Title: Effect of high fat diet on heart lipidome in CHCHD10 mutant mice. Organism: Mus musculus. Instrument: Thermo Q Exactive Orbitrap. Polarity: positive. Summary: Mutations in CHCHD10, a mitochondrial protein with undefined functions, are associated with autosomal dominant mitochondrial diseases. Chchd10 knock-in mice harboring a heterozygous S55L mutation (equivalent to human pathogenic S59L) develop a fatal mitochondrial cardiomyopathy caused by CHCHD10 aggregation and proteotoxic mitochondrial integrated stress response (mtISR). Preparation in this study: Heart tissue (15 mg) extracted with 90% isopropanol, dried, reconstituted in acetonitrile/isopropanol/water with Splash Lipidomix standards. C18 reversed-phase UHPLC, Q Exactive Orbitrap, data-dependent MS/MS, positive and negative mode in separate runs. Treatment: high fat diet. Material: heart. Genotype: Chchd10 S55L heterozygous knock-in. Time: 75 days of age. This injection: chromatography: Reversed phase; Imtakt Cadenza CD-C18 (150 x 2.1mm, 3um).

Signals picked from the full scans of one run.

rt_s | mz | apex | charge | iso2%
1285 | 659.5008 | 9.0e6 | 1 | 14
1286 | 704.5820 | 8.0e6 | 1 | 16
1290 | 664.5869 | 1.9e7 | 1 | 12
1290 | 669.5423 | 6.8e6 | 1 | 11
1292 | 594.5821 | 4.0e7 | 1 | 10
1292 | 576.5715 | 3.8e7 | 1 | 9
1292 | 616.5639 | 1.7e7 | 1 | 9
1293 | 646.6129 | 2.0e7 | 1 | 11
1293 | 628.6027 | 1.3e7 | 1 | 12
1293 | 668.5948 | 9.2e6 | 1 | 11
1297 | 620.5976 | 2.9e7 | 1 | 10
1297 | 602.5870 | 2.3e7 | 1 | 11
1297 | 642.5795 | 1.3e7 | 1 | 11
1300 | 832.2395 | 1.7e7 | 1 | 65
1302 | 815.6999 | 2.4e8 | 1 | 15
1302 | 837.6808 | 3.5e7 | 1 | 15
1309 | 766.6556 | 9.4e6 | 1 | 15
1310 | 792.6714 | 6.3e6 | 1 | -
1316 | 690.6031 | 8.8e6 | 1 | 12
1316 | 608.5979 | 7.3e6 | 1 | 10
1316 | 590.5874 | 6.9e6 | 1 | 9
1317 | 772.2736 | 1.2e7 | 1 | 56
1320 | 654.5670 | 1.8e7 | 1 | 13
1320 | 634.6133 | 1.2e7 | 1 | 11
1320 | 616.6029 | 8.1e6 | 1 | 12
1322 | 593.5981 | 4.3e7 | 1 | 9
1322 | 592.6755 | 2.0e7 | 1 | 10
1322 | 694.7180 | 1.2e7 | 1 | 12
1324 | 680.5822 | 6.6e7 | 1 | 11
1324 | 685.5373 | 9.1e6 | 1 | 11
1326 | 706.5975 | 5.0e7 | 1 | 14
1326 | 711.5529 | 6.1e6 | 1 | 13
1328 | 666.6029 | 1.7e7 | 1 | 10
1328 | 614.5719 | 9.8e6 | 1 | 10
1328 | 619.5273 | 6.3e6 | 1 | 9
1328 | 579.5347 | 6.2e6 | 1 | -
1329 | 640.5874 | 5.2e7 | 1 | 10
1329 | 645.5425 | 1.8e7 | 1 | 11
1329 | 605.5501 | 1.4e7 | 1 | 10
1329 | 341.3048 | 6.8e6 | 1 | 3
1329 | 339.2892 | 6.5e6 | 1 | -
1332 | 648.6287 | 4.3e7 | 1 | -
1332 | 630.6182 | 2.9e7 | 1 | 11
1332 | 670.6105 | 1.3e7 | 1 | 13
1335 | 622.6134 | 5.4e7 | 1 | 10
1335 | 604.6028 | 4.6e7 | 1 | 10
1335 | 644.5949 | 1.5e7 | 1 | 9
1340 | 846.2921 | 1.1e7 | 1 | 66
1340 | 694.5977 | 9.6e6 | 1 | 12
1340 | 720.6135 | 6.6e6 | 1 | 15
1343 | 744.5921 | 2.0e7 | 1 | 14
1343 | 727.5657 | 1.5e7 | 1 | 17
1347 | 647.5016 | 3.5e7 | 1 | -
1348 | 814.6703 | 4.9e8 | 1 | 19
1348 | 797.6437 | 6.5e6 | - | -
1351 | 618.6179 | 2.7e7 | 1 | 11
1352 | 636.6286 | 3.4e7 | 1 | 10
1353 | 647.4584 | 1.7e8 | 1 | 11
1353 | 623.5031 | 1.5e7 | 1 | -
1354 | 682.5975 | 1.2e8 | 1 | 12
1354 | 708.6130 | 1.0e8 | 1 | 13
1354 | 734.6287 | 2.5e7 | 1 | 15
1354 | 656.5819 | 1.9e7 | 1 | 11
1354 | 573.4876 | 7.3e6 | 1 | -
1355 | 920.3108 | 7.0e6 | 1 | 75
1358 | 599.5033 | 5.3e8 | 1 | -
1363 | 625.5184 | 5.0e7 | 1 | -
1363 | 649.5174 | 7.7e6 | 1 | -
1364 | 650.6439 | 4.9e7 | 1 | 11
1364 | 632.6333 | 3.6e7 | 1 | 12
1366 | 696.6130 | 1.5e7 | 1 | 12
1366 | 722.6285 | 1.1e7 | 1 | 14
1367 | 994.3293 | 6.2e6 | 1 | 83
1368 | 864.7640 | 6.8e6 | 1 | -
1369 | 888.7645 | 6.2e6 | 1 | -
1370 | 601.5180 | 1.7e8 | 1 | -
1373 | 627.5342 | 3.5e7 | 1 | -
1377 | 710.6287 | 5.4e7 | 1 | 13
1377 | 736.6442 | 4.4e7 | 1 | 15
1377 | 892.7948 | 1.7e7 | 1 | -
1377 | 918.8106 | 1.1e7 | 1 | -
1377 | 866.7791 | 8.8e6 | 1 | 20
1378 | 684.6131 | 1.0e7 | 1 | 12
1380 | 762.6600 | 1.7e7 | 1 | 16
1381 | 788.6757 | 1.6e7 | 1 | -
1381 | 575.5032 | 6.4e6 | 1 | -
1384 | 795.6284 | 5.6e8 | 1 | 19
1384 | 882.7325 | 4.6e7 | 1 | 21
1384 | 855.6838 | 1.7e7 | 1 | 22
1384 | 839.6649 | 1.6e7 | 1 | 17
1384 | 645.4876 | 1.2e7 | 1 | -
1384 | 577.4252 | 8.4e6 | 1 | -
1384 | 399.2527 | 7.6e6 | 1 | -
1384 | 853.6812 | 6.0e6 | - | -
1386 | 812.6544 | 1.2e9 | 1 | 19
1386 | 713.5502 | 1.4e7 | 1 | 17
1386 | 603.4405 | 1.1e7 | 1 | 11
1386 | 535.3782 | 1.1e7 | 1 | -
1386 | 854.7026 | 9.7e6 | - | -
1386 | 868.7169 | 9.2e6 | 1 | -
1386 | 467.3155 | 9.1e6 | 1 | -
1386 | 817.6096 | 8.3e6 | 1 | 20
1386 | 509.3628 | 7.5e6 | 1 | -
1386 | 671.5030 | 7.0e6 | 1 | 16
1386 | 455.3154 | 6.0e6 | 1 | -
1387 | 890.7796 | 1.2e7 | 1 | -
1387 | 916.7952 | 9.1e6 | 1 | -
1387 | 896.7477 | 8.3e6 | 1 | 30
1393 | 603.5300 | 1.7e7 | 1 | -
1393 | 577.5190 | 1.1e7 | 1 | 10
1393 | 840.7068 | 1.0e7 | - | -
1393 | 920.8259 | 6.7e6 | 1 | 24
1393 | 894.8078 | 6.1e6 | 1 | 23
1396 | 738.6601 | 2.8e7 | 1 | 14
1397 | 764.6757 | 7.2e7 | 1 | 15
1397 | 866.7226 | 1.1e7 | 1 | -
1397 | 712.6446 | 6.2e6 | 1 | 13
1399 | 790.6913 | 8.3e7 | 1 | 16
1401 | 816.7068 | 8.5e7 | 1 | -
1403 | 841.7108 | 5.9e6 | - | -
1404 | 842.7225 | 1.1e8 | 1 | -
1406 | 868.7380 | 1.4e8 | 1 | -
1406 | 892.7381 | 1.6e7 | 1 | -
1407 | 894.7533 | 1.6e8 | 1 | -
1407 | 918.7536 | 2.2e7 | 1 | -
1407 | 804.7072 | 7.9e6 | 1 | -
1407 | 778.6912 | 6.5e6 | 1 | -
1408 | 944.7691 | 3.2e7 | 1 | -
1410 | 830.7224 | 1.2e7 | 1 | 21
1410 | 968.7694 | 1.1e7 | 1 | -
1412 | 856.7384 | 1.2e7 | 1 | -
1414 | 880.7164 | 1.5e8 | 1 | 21
1414 | 766.6912 | 6.9e7 | 1 | 14
1414 | 863.6904 | 5.1e7 | 1 | 24
1415 | 792.7067 | 1.9e8 | 1 | 17
1415 | 740.6756 | 1.1e7 | 1 | 12
1415 | 996.7990 | 9.4e6 | 1 | -
1415 | 823.6773 | 6.7e6 | 1 | -
1415 | 862.7853 | 6.1e6 | 1 | 15
1416 | 818.7224 | 3.7e8 | 1 | 17
1416 | 970.7839 | 2.0e7 | 1 | -
1416 | 902.8157 | 1.1e7 | 1 | 23
1416 | 876.8012 | 7.3e6 | 1 | 24
1418 | 849.6942 | 1.0e7 | 1 | -
1418 | 888.7995 | 8.4e6 | 1 | -
1419 | 844.7380 | 6.2e8 | 1 | -
1419 | 928.8312 | 1.9e7 | 1 | -
1420 | 914.8155 | 1.5e7 | 1 | -
1421 | 870.7536 | 9.2e8 | 1 | -
1422 | 896.7690 | 8.4e8 | 1 | -
1422 | 954.8472 | 2.3e7 | 1 | -
1422 | 980.8634 | 2.2e7 | 1 | -
1422 | 940.8313 | 1.9e7 | 1 | -
1422 | 875.7088 | 1.5e7 | 1 | -
1422 | 901.7243 | 1.4e7 | 1 | -
1422 | 966.8475 | 1.4e7 | 1 | -
1424 | 920.7689 | 1.3e8 | 1 | -
1424 | 946.7845 | 9.2e7 | 1 | -
1424 | 972.7997 | 2.2e7 | 1 | -
1425 | 780.7073 | 7.3e6 | 1 | 21
1426 | 832.7384 | 3.6e7 | 1 | 21
1426 | 806.7227 | 1.7e7 | 1 | 16
1427 | 858.7537 | 5.5e7 | 1 | 18
1428 | 884.7693 | 4.3e7 | 1 | 22
1430 | 922.7843 | 2.9e8 | 1 | -
1430 | 948.7991 | 8.4e7 | 1 | -
1430 | 998.8154 | 1.1e7 | 1 | -
1430 | 927.7400 | 6.4e6 | 1 | -
1432 | 794.7224 | 1.6e8 | 1 | 16
1432 | 904.8300 | 1.8e7 | 1 | 18
1432 | 851.7093 | 1.3e7 | 1 | -
1432 | 547.4717 | 9.0e6 | 1 | -
1432 | 878.8142 | 6.0e6 | 1 | -
1433 | 846.7536 | 1.7e9 | 1 | 19
1433 | 820.7380 | 6.2e8 | 1 | 17
1433 | 930.8470 | 4.2e7 | 1 | -
1433 | 916.8317 | 3.5e7 | 1 | -
1433 | 768.7070 | 2.1e7 | 1 | 21
1433 | 549.4879 | 1.5e7 | 1 | -
1433 | 890.8170 | 1.4e7 | 1 | 18
1433 | 576.5061 | 1.2e7 | - | -
1435 | 601.5187 | 1.8e7 | - | -
1435 | 573.4874 | 1.7e7 | 1 | -
1437 | 881.7587 | 1.1e7 | - | -
1438 | 872.7692 | 2.5e9 | 1 | -
1438 | 898.7844 | 1.8e9 | 1 | -
1438 | 956.8624 | 6.4e7 | 1 | -
1438 | 599.5031 | 1.3e7 | - | -
1439 | 942.8466 | 4.3e7 | 1 | -
1439 | 968.8635 | 3.1e7 | 1 | -
1439 | 855.7423 | 1.1e7 | 1 | -
1441 | 982.8780 | 3.6e7 | 1 | -
1441 | 903.7402 | 2.1e7 | 1 | -
1441 | 877.7248 | 2.0e7 | 1 | -
1441 | 974.8152 | 1.6e7 | 1 | -
1442 | 882.7594 | 6.5e6 | - | -
1444 | 860.7692 | 1.7e8 | 1 | 22
1444 | 834.7538 | 8.1e7 | 1 | 20
1444 | 808.7380 | 2.1e7 | 1 | 24
1445 | 886.7845 | 1.5e8 | 1 | 22
